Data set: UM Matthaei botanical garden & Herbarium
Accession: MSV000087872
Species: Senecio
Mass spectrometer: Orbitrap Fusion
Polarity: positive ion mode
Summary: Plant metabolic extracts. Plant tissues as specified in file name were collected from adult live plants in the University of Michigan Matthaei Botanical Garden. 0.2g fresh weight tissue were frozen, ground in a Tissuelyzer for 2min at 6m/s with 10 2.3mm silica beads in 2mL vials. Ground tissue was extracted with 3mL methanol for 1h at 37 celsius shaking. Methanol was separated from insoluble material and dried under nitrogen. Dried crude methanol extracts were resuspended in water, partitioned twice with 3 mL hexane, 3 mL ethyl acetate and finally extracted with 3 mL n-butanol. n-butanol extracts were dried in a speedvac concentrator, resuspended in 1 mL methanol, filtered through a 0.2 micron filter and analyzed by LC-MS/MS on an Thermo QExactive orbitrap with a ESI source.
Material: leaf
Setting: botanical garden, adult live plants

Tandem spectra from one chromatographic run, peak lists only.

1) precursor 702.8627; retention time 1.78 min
(226.9511,100.0%) (362.9259,17.1%) (158.9639,12.5%) (90.9771,7.5%) (294.9382,4.4%) (430.9143,4.3%)

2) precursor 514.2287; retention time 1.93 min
(514.2356,100.0%) (138.0912,74.6%) (120.0809,34.8%) (352.1747,34.4%) (94.0654,14.5%) (334.1634,10.9%) (300.1433,10.4%) (496.2162,9.2%) (197.0807,8.7%) (308.1859,8.0%) (134.0446,7.7%) (85.0287,5.5%) (121.0648,4.6%) (470.2369,4.6%)

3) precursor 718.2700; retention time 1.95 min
(718.2697,100.0%) (150.0911,22.6%) (168.1010,10.9%) (364.1754,8.9%) (122.0600,7.7%) (674.3698,7.5%) (288.9126,6.9%) (185.7755,6.3%) (258.7554,6.2%) (273.8556,6.1%) (87.9022,5.7%) (204.8077,5.5%) (365.7670,5.3%) (63.9477,4.8%)

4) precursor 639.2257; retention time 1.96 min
(639.2234,100.0%) (477.1726,27.6%) (338.1499,10.6%) (338.1147,10.4%) (563.7264,7.6%) (250.0798,7.3%) (414.1756,6.7%) (149.8958,6.4%) (350.4293,5.9%) (159.0834,5.8%) (117.9723,5.1%)

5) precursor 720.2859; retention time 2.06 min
(720.2853,100.0%) (338.1358,16.0%) (163.0376,11.5%) (150.0919,11.2%) (712.9425,9.0%) (517.6639,7.6%) (114.9375,7.2%) (155.0577,6.8%)

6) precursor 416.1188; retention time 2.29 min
(168.0653,100.0%) (150.0548,88.0%) (132.1019,10.2%) (152.0565,6.4%) (242.0145,3.4%) (86.0969,3.1%) (169.0108,2.8%) (121.0652,2.8%) (241.0126,2.5%) (129.0182,2.3%) (134.8692,2.3%) (234.9577,2.0%)

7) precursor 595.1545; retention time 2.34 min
(335.0643,100.0%) (317.0540,49.3%) (257.0330,35.3%) (433.1003,25.2%) (215.0220,20.8%) (595.1537,15.1%) (239.0224,13.5%) (158.9967,12.0%) (219.0175,8.1%) (233.0334,7.1%) (177.0065,7.1%) (197.0119,6.8%) (275.0419,6.2%) (521.7496,5.1%)

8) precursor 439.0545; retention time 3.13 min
(411.0587,100.0%) (421.1804,79.0%) (338.1130,71.5%) (429.0712,56.6%) (273.0287,55.2%) (231.0179,55.2%) (163.0389,49.9%) (133.0006,45.6%) (338.0750,43.3%) (203.0233,37.6%) (190.0784,36.6%) (401.4407,35.1%) (196.2366,34.2%) (151.1001,33.6%)

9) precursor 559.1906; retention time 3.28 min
(163.0387,100.0%) (188.0703,90.9%) (205.0968,46.6%) (429.0715,5.5%) (164.0417,5.5%) (146.0599,5.3%) (411.0593,4.0%) (145.0283,3.3%) (495.0795,3.2%) (409.0252,3.1%) (427.0532,3.1%) (393.0505,2.7%) (374.0766,2.5%) (555.0961,2.2%)

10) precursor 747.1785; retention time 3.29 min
(377.0835,100.0%) (393.0804,45.5%) (163.0387,14.6%) (411.0590,8.1%) (231.0475,7.2%) (215.0522,4.6%) (248.2134,4.3%) (729.1424,4.1%) (188.0712,4.1%) (420.5034,3.8%) (392.0921,3.7%) (293.8808,3.6%) (105.8463,3.0%)

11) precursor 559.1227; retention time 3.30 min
(188.0703,100.0%) (205.0969,57.1%) (163.0387,46.5%) (146.0599,6.2%) (411.0602,2.2%)

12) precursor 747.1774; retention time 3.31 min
(377.0836,100.0%) (393.0798,72.4%) (163.0392,15.5%) (188.0707,15.1%) (338.0960,14.9%) (411.0600,10.7%) (215.0522,10.7%) (231.0473,10.3%) (335.2229,8.0%) (85.9105,7.6%) (359.0768,7.2%) (428.8381,7.1%) (428.9062,6.6%) (176.7903,6.3%)

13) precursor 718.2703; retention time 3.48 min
(718.2673,100.0%) (338.0197,12.8%) (150.0913,12.4%) (168.1020,10.5%) (428.7401,8.4%) (406.2577,6.2%) (462.3538,6.1%) (647.6494,6.0%) (378.4212,5.7%)

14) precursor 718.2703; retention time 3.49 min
(718.2689,100.0%) (150.0915,14.7%) (168.1023,10.8%) (338.0889,8.8%) (163.0389,7.6%) (364.1737,6.4%) (595.0118,5.6%)

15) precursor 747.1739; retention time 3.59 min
(393.0782,100.0%) (377.0839,94.9%) (231.0480,12.6%) (163.0394,6.8%) (212.8678,4.5%) (215.0514,3.7%) (58.0054,3.0%)

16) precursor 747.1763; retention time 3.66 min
(393.0789,100.0%) (377.0839,97.9%) (163.0390,11.7%) (338.0677,6.8%) (231.0474,6.8%) (338.0324,5.9%) (522.1251,4.9%) (163.9381,4.4%) (427.1320,4.3%) (321.9438,4.1%) (188.0938,4.0%) (59.9711,3.5%)

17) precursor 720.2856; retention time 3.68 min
(720.2849,100.0%) (168.1022,11.0%) (163.0391,10.5%) (366.1905,7.8%) (150.0920,6.4%) (248.9801,3.7%) (157.0365,2.9%) (64.9121,2.8%)

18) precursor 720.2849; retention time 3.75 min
(720.2840,100.0%) (168.1016,12.6%) (163.0387,11.3%) (150.0912,8.8%) (366.1917,5.0%) (122.0606,4.6%) (674.2742,2.8%) (277.8269,2.4%) (78.9730,2.1%)

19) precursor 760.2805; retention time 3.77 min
(760.2791,100.0%) (150.0913,29.6%) (163.0388,19.0%) (122.0601,18.4%) (168.1016,13.7%) (406.1849,12.4%) (700.2556,11.5%) (346.1642,6.1%) (619.2101,5.8%) (681.9796,5.6%) (130.8238,5.2%)

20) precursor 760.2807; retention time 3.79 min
(760.2795,100.0%) (150.0913,23.7%) (163.0390,19.1%) (406.1852,14.2%) (122.0604,12.3%) (398.1316,11.3%) (168.1013,11.2%) (346.1631,5.3%) (747.0930,5.2%) (745.4126,4.9%) (167.0479,4.6%) (66.9496,3.8%)

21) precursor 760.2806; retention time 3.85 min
(760.2798,100.0%) (150.0914,35.3%) (122.0601,20.1%) (168.1016,14.0%) (406.1856,13.2%) (700.2552,10.9%) (163.0391,6.9%) (346.1649,5.2%) (634.1948,4.2%) (213.1324,4.1%) (548.7727,4.0%) (462.9038,3.7%) (255.0647,3.7%) (346.0273,3.4%)

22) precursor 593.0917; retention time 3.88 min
(163.0387,100.0%) (431.0586,38.9%) (413.0513,19.0%) (257.0445,6.0%) (401.0640,5.1%) (217.0978,4.9%) (593.0950,4.7%) (371.0391,4.0%) (367.0474,3.7%) (585.5212,3.3%) (239.0337,2.8%) (168.8131,2.8%) (54.0688,2.4%) (56.9045,2.1%)

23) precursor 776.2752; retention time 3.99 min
(776.2747,100.0%) (150.0909,24.4%) (122.0596,21.6%) (163.0390,16.7%) (168.1025,12.6%) (716.2560,12.2%) (406.1864,12.1%) (468.1014,11.7%) (346.1642,7.1%) (384.7935,4.8%) (176.1242,4.8%) (94.9687,4.3%) (756.8576,4.3%) (122.0521,3.7%)

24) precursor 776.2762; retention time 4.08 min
(776.2758,100.0%) (122.0600,26.2%) (150.0910,24.3%) (406.1857,11.2%) (168.1023,10.0%) (163.0392,9.2%) (346.1664,8.0%) (337.8112,7.0%) (218.9059,6.8%) (397.0424,6.3%) (441.3350,6.1%)

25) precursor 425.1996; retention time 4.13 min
(168.1016,100.0%) (169.1051,75.9%) (337.1831,18.1%) (365.1785,16.0%) (263.1391,12.1%) (295.1240,4.7%) (336.1808,2.9%)

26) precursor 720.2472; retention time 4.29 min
(209.0805,100.0%) (193.0855,18.7%) (181.0859,17.3%) (177.0544,14.6%) (161.0595,13.1%) (149.0596,10.6%) (301.0734,9.1%) (197.0805,7.6%) (191.0700,6.8%) (153.0907,4.1%) (313.0728,3.6%) (93.0339,2.7%) (167.0699,2.7%) (121.0648,2.2%)

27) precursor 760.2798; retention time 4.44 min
(760.2798,100.0%) (150.0910,23.9%) (122.0600,20.6%) (244.0966,17.5%) (700.2540,15.2%) (168.1018,12.9%) (406.1890,7.1%) (346.1651,6.8%) (107.0494,5.4%) (157.8377,3.5%) (182.8752,3.3%) (187.0210,3.1%) (335.6835,3.0%) (163.0384,2.8%)

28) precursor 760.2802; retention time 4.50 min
(760.2800,100.0%) (150.0912,15.6%) (122.0602,11.7%) (700.2566,9.7%) (244.0953,8.1%) (107.0492,7.0%) (168.1017,7.0%) (597.6489,5.5%) (206.8777,5.2%) (107.9511,5.0%)

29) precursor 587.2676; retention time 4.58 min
(587.2686,100.0%) (487.2143,89.6%) (399.1620,11.5%) (265.1408,6.0%) (245.0633,2.9%) (122.0601,2.7%) (527.2101,2.5%) (163.0383,2.3%)

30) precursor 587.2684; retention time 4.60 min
(487.2143,100.0%) (399.1621,14.4%) (150.0908,11.3%) (527.2106,11.2%) (122.0601,10.3%) (265.1409,8.0%) (407.1891,6.3%) (168.1024,6.0%) (163.0396,4.7%) (151.0949,3.7%) (245.0644,3.4%) (425.2066,3.4%) (347.1680,3.0%) (169.1057,2.9%)

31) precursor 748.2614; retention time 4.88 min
(191.0699,100.0%) (209.0805,86.9%) (181.0490,39.1%) (167.0698,27.9%) (181.0853,24.0%) (177.0546,21.7%) (263.0911,21.2%) (417.1545,17.5%) (223.0435,14.1%) (149.0601,11.5%) (385.1255,10.7%) (219.1012,9.6%) (233.0813,9.1%) (235.0966,7.4%)

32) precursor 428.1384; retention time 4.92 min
(150.0912,100.0%) (122.0600,20.8%) (368.1465,5.7%) (219.0626,4.2%) (340.1513,4.2%) (172.0732,2.0%)

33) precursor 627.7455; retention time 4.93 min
(425.1587,100.0%) (150.0912,86.4%) (504.1531,42.7%) (122.0598,26.3%) (425.6587,24.0%) (318.1685,18.2%) (406.1852,15.5%) (346.1642,10.1%) (402.1227,7.0%) (151.0753,6.8%) (505.1581,5.9%) (122.0959,5.3%) (346.0125,4.4%)

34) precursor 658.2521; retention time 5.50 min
(432.2373,100.0%) (578.2960,11.9%) (84.0810,3.6%) (268.9421,3.3%) (427.2582,3.0%) (238.1797,3.0%) (130.0051,2.8%) (535.7148,2.8%) (117.9344,2.4%)

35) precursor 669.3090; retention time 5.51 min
(669.3044,100.0%) (569.2546,40.1%) (273.0948,21.1%) (338.2015,4.4%) (389.1947,4.2%) (362.9036,3.8%) (319.1514,3.6%) (589.1973,3.6%) (282.0045,3.5%) (67.9458,2.8%) (184.7790,2.7%)

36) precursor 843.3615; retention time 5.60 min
(843.3600,100.0%) (743.3082,27.3%) (509.1983,16.5%) (451.1917,3.4%) (699.4200,3.2%) (473.8572,3.2%) (509.1320,3.0%) (156.8949,2.9%) (339.8535,2.8%) (199.0264,2.8%) (139.8667,2.4%)

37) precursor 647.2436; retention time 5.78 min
(647.2423,100.0%) (551.2458,29.2%) (611.2659,25.7%) (451.1937,13.9%) (511.2153,12.3%) (557.1678,2.7%) (487.3401,2.7%) (224.0148,2.4%) (403.2146,2.3%) (466.6755,2.3%) (327.3498,2.2%) (61.0575,1.9%) (68.9884,1.8%)

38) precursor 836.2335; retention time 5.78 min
(484.1532,100.0%) (674.1982,61.6%) (656.1867,22.0%) (610.1856,8.5%) (594.1856,7.7%) (628.1932,7.1%) (396.1390,6.9%) (483.1579,6.6%) (163.0387,5.7%) (269.2260,5.6%) (221.0586,4.9%) (83.9059,4.2%) (83.0492,4.1%) (78.9137,3.9%)

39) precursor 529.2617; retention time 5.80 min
(529.2617,100.0%) (367.2084,10.4%) (305.2085,3.6%) (467.2582,2.6%) (203.0527,2.5%) (195.0026,2.3%) (349.1966,1.4%) (159.0650,1.0%) (254.9283,1.0%) (160.0851,0.9%) (326.3498,0.9%) (409.0703,0.9%) (397.2313,0.8%) (144.8907,0.7%)

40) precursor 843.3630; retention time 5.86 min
(843.3591,100.0%) (743.3112,11.1%) (303.1043,10.8%) (105.0186,7.1%) (292.9794,4.6%) (206.7824,4.2%)

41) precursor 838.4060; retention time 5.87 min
(83.0496,100.0%) (486.1515,33.0%) (175.0749,32.5%) (245.1177,22.7%) (263.1273,16.9%) (181.0853,15.4%) (676.1967,14.5%) (335.1474,12.7%) (163.0746,11.9%) (147.0802,11.7%) (423.2018,10.4%) (183.1015,10.4%) (191.0701,9.5%) (177.0910,8.4%)

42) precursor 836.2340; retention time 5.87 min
(674.1995,100.0%) (484.1531,82.0%) (656.1896,40.5%) (836.2283,25.1%) (610.1794,13.7%) (594.1927,10.3%) (628.1969,8.7%) (612.2029,8.2%) (424.1323,6.5%) (483.1545,4.3%) (638.1782,4.2%) (818.2087,3.3%) (163.0383,3.2%) (673.2064,2.7%)

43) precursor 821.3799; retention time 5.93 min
(83.0496,100.0%) (175.0756,14.8%) (245.1188,12.1%) (263.1274,10.2%) (485.1548,9.5%) (484.1538,7.3%) (335.1483,7.3%) (217.1224,6.2%) (183.1015,5.7%) (163.0751,5.6%) (147.0803,5.5%) (659.2076,5.1%) (323.1489,4.6%) (423.2002,4.1%)

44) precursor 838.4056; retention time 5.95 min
(83.0496,100.0%) (245.1173,16.0%) (175.0752,15.9%) (263.1288,13.2%) (183.1017,11.4%) (335.1494,10.7%) (281.1384,10.5%) (447.3102,10.0%) (423.2011,9.4%) (323.1479,8.7%) (486.1669,8.0%) (405.1890,7.8%) (329.1113,7.7%) (163.0756,6.8%)

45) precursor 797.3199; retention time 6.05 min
(797.3145,100.0%) (653.2764,93.3%) (753.3257,54.1%) (697.2676,48.9%) (449.2152,39.6%) (549.2672,33.4%) (611.2653,30.2%) (433.2222,12.7%) (711.3197,7.6%) (553.2250,6.4%) (83.0494,6.3%) (593.2556,5.7%) (324.0628,4.5%) (255.0570,4.2%)

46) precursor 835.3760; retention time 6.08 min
(267.1124,100.0%) (581.2390,48.1%) (285.1229,26.4%) (241.1331,15.9%) (420.1914,6.6%) (268.0962,4.7%) (341.1122,4.0%) (599.2500,3.3%) (313.1183,3.0%) (421.1771,2.9%) (582.2253,2.8%) (297.1210,2.1%)

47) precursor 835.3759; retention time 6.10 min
(267.1124,100.0%) (581.2389,46.2%) (285.1243,17.7%) (241.1331,14.1%) (420.1917,6.6%) (341.1136,4.8%) (655.3128,3.6%) (583.5510,3.5%) (747.0818,3.5%) (399.7445,3.4%) (98.9094,3.3%) (529.4562,2.9%) (76.0545,2.7%)

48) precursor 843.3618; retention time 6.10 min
(843.3590,100.0%) (303.1063,12.4%) (563.2444,10.4%) (85.0292,7.0%) (743.3105,6.8%) (81.0707,6.5%) (463.1919,6.1%) (591.2429,6.0%) (127.0391,5.4%) (105.0187,5.3%) (293.2855,5.2%) (667.3761,4.9%) (96.0896,4.8%) (145.0495,4.7%)

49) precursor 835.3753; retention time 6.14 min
(267.1121,100.0%) (581.2375,48.7%) (285.1226,26.5%) (241.1334,10.5%) (420.1907,6.3%) (655.3082,6.0%) (674.2659,4.3%) (313.1184,4.0%) (678.9069,4.0%) (140.9831,3.8%) (132.0847,3.6%) (257.8690,3.5%)

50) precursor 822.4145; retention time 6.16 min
(83.0495,100.0%) (183.1018,20.5%) (229.1222,14.0%) (177.0911,13.3%) (338.2076,11.4%) (159.0804,9.5%) (247.1321,9.0%) (507.2630,8.7%) (202.0527,8.7%) (407.2061,8.5%) (338.1718,7.6%) (307.1521,7.2%) (175.0752,6.9%) (460.7213,6.9%)

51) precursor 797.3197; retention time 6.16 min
(797.3175,100.0%) (753.3258,44.4%) (653.2745,42.1%) (611.2634,14.8%) (593.2574,14.2%) (711.3232,13.4%) (697.2621,11.8%) (449.2164,10.9%) (549.2688,8.4%) (433.1811,7.7%) (558.3291,7.6%) (315.1075,7.5%) (491.2239,7.2%) (359.0962,7.0%)

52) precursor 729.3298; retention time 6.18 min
(729.3277,100.0%) (338.2157,11.4%) (338.1823,10.6%) (251.0886,7.6%) (636.8965,7.2%) (370.1983,6.8%) (531.4570,6.8%) (313.9533,6.5%) (83.0495,6.4%) (245.0628,5.7%) (57.9853,5.3%)

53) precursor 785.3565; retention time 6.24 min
(785.3536,100.0%) (685.3027,36.1%) (451.1933,15.3%) (683.2875,8.0%) (349.1263,5.6%) (583.2350,4.9%) (245.0620,3.3%) (212.8642,3.0%) (179.8635,2.9%) (222.1105,2.7%) (65.0488,2.5%)

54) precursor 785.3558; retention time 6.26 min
(785.3543,100.0%) (685.3041,29.4%) (451.1941,14.1%) (583.2363,5.4%) (683.2885,4.4%) (483.1830,3.9%) (349.1245,3.7%) (245.0620,3.6%) (83.0494,3.0%) (405.1862,2.2%) (501.1855,1.6%) (303.1069,1.6%) (725.9617,1.6%) (127.0873,1.2%)

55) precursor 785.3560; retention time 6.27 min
(785.3540,100.0%) (685.3048,27.0%) (451.1938,10.9%) (577.3373,7.2%) (526.6015,5.5%) (137.1055,5.4%) (552.1926,5.2%)

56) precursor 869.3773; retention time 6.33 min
(591.2771,100.0%) (301.0883,40.1%) (869.3762,32.4%) (531.2565,11.0%) (533.2366,9.0%) (83.0498,8.9%) (847.2662,7.2%) (766.1306,6.0%) (707.3016,6.0%) (674.2699,6.0%) (298.8116,5.7%) (530.9383,5.6%) (255.1385,5.5%)

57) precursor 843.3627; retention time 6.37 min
(843.3593,100.0%) (301.0876,34.0%) (565.2592,11.4%) (295.7124,5.4%) (178.1779,5.3%) (320.8828,5.3%) (105.0184,5.1%) (59.9715,4.8%) (80.9762,4.6%) (127.8380,4.4%)

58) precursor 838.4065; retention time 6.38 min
(83.0496,100.0%) (175.0753,57.9%) (245.1174,23.0%) (163.0751,22.1%) (323.1483,14.5%) (263.1269,13.8%) (407.2107,13.7%) (147.0805,13.0%) (419.2046,12.8%) (181.0853,11.8%) (193.0848,9.1%) (135.0804,8.9%) (223.0964,8.6%) (814.1459,7.1%)

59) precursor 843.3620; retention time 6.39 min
(843.3604,100.0%) (301.0888,39.3%) (565.2626,12.8%) (415.1559,10.4%) (499.2192,5.0%) (83.0497,4.8%) (134.0499,4.2%)

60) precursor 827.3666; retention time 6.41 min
(301.0888,100.0%) (549.2681,59.3%) (827.3656,45.8%) (491.2239,17.0%) (461.2128,8.8%) (338.1972,8.5%) (338.2335,8.3%) (347.1452,7.6%) (718.5433,6.0%) (300.0884,5.6%) (412.4413,5.5%) (180.8043,5.5%) (373.4375,5.3%) (109.9761,4.7%)
